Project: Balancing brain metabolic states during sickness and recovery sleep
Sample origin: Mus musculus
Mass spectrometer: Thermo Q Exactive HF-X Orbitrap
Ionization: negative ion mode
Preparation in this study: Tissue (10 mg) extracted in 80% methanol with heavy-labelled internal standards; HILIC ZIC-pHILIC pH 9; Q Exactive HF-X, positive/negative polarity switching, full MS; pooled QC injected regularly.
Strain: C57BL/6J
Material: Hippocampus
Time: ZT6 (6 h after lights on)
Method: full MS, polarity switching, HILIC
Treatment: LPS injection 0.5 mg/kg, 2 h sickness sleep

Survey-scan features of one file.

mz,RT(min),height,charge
374.7732,16.30,5.5e6,1
250.8684,16.30,5.1e6,-
156.9460,16.35,1.9e7,-
72.9697,16.35,7.0e6,-
91.0220,16.37,4.9e6,-
116.9595,16.39,3.4e7,-
86.9747,16.43,1.1e7,-
91.0220,16.50,4.9e6,-
174.9566,16.56,1.3e8,-
156.9460,16.65,3.8e7,-
86.9747,16.67,8.9e6,-
156.9460,16.71,4.0e7,-
86.9746,16.73,8.5e6,-
86.9747,16.80,8.1e6,-
86.9747,16.88,7.3e6,-
274.8820,16.90,7.0e6,1
156.9460,16.95,3.8e7,-
86.9746,16.95,7.4e6,-
91.0220,16.97,5.5e6,-
86.9746,17.05,7.3e6,-
174.9565,17.14,1.3e8,-
350.9205,17.20,3.6e7,-
174.9565,17.37,1.2e8,-
91.0220,17.41,5.7e6,-
86.9746,17.42,7.8e6,-
156.9460,17.52,3.7e7,-
91.0220,17.56,5.6e6,-
174.9565,17.65,1.2e8,-
91.0220,17.65,5.6e6,-
86.9746,17.72,7.4e6,-
156.9460,17.82,3.5e7,-
86.9746,17.93,7.1e6,-
91.0220,18.02,5.7e6,-
174.9565,18.21,1.2e8,-
91.0220,18.55,5.8e6,-
128.0352,18.57,4.7e6,-
86.9746,18.63,7.3e6,-
128.0352,18.63,5.1e6,-
174.9565,18.70,1.2e8,-
91.0220,18.70,5.5e6,-
174.9565,18.80,1.2e8,-
274.8820,18.80,8.6e6,-
86.9746,18.80,7.4e6,-
526.8847,18.80,7.1e6,-
86.9746,18.89,6.8e6,-
91.0220,18.96,5.8e6,-
86.9746,19.00,6.4e6,-
128.0352,19.00,5.6e6,-
91.0220,19.06,5.8e6,-
128.0352,19.10,5.9e6,-
94.9805,19.13,4.7e6,-
116.9284,19.21,4.8e6,-
94.9805,19.27,6.0e6,-
91.0220,19.29,5.5e6,-
91.0220,19.34,5.3e6,-
219.1753,19.38,1.1e7,1
94.9806,19.38,6.7e6,-
116.9284,19.38,5.1e6,-
128.0352,19.40,6.3e6,-
94.9805,19.53,7.0e6,-
91.0220,19.53,5.2e6,-
116.9284,19.55,7.2e6,-
91.0220,19.57,5.3e6,-
128.0352,19.65,7.0e6,-
94.9805,19.73,7.9e6,-
116.9284,19.88,6.3e6,-
91.0220,19.90,5.6e6,-
128.0352,19.92,7.0e6,-
91.0220,19.94,5.1e6,-
94.9805,19.96,8.1e6,-
94.9806,19.99,7.7e6,-
94.9805,20.05,7.5e6,-
128.0352,20.21,6.8e6,-
91.0220,20.21,5.0e6,-
94.9805,20.22,6.9e6,-
91.0220,20.30,5.1e6,-
101.0607,20.42,4.7e6,-
94.9806,20.49,6.1e6,-
91.0221,20.61,4.9e6,-
94.9805,20.78,6.7e6,-
91.0220,20.90,4.8e6,-
94.9805,21.11,6.8e6,-
91.0220,21.14,5.1e6,1
91.0220,21.37,4.8e6,-
94.9806,21.41,6.8e6,-
94.9805,21.51,6.5e6,-
94.9805,21.55,7.0e6,-
94.9805,21.64,7.1e6,-
91.0220,21.66,4.7e6,-
94.9805,21.79,7.1e6,-
94.9805,21.97,6.2e6,-
94.9805,22.04,6.6e6,-
94.9806,22.10,6.8e6,-
106.0410,22.29,4.9e6,1
94.9805,22.46,6.5e6,-
94.9805,22.62,6.6e6,-
106.0409,22.68,5.1e6,1
166.0542,22.71,4.8e6,-
94.9805,22.79,6.6e6,-
166.0542,22.83,5.1e6,-
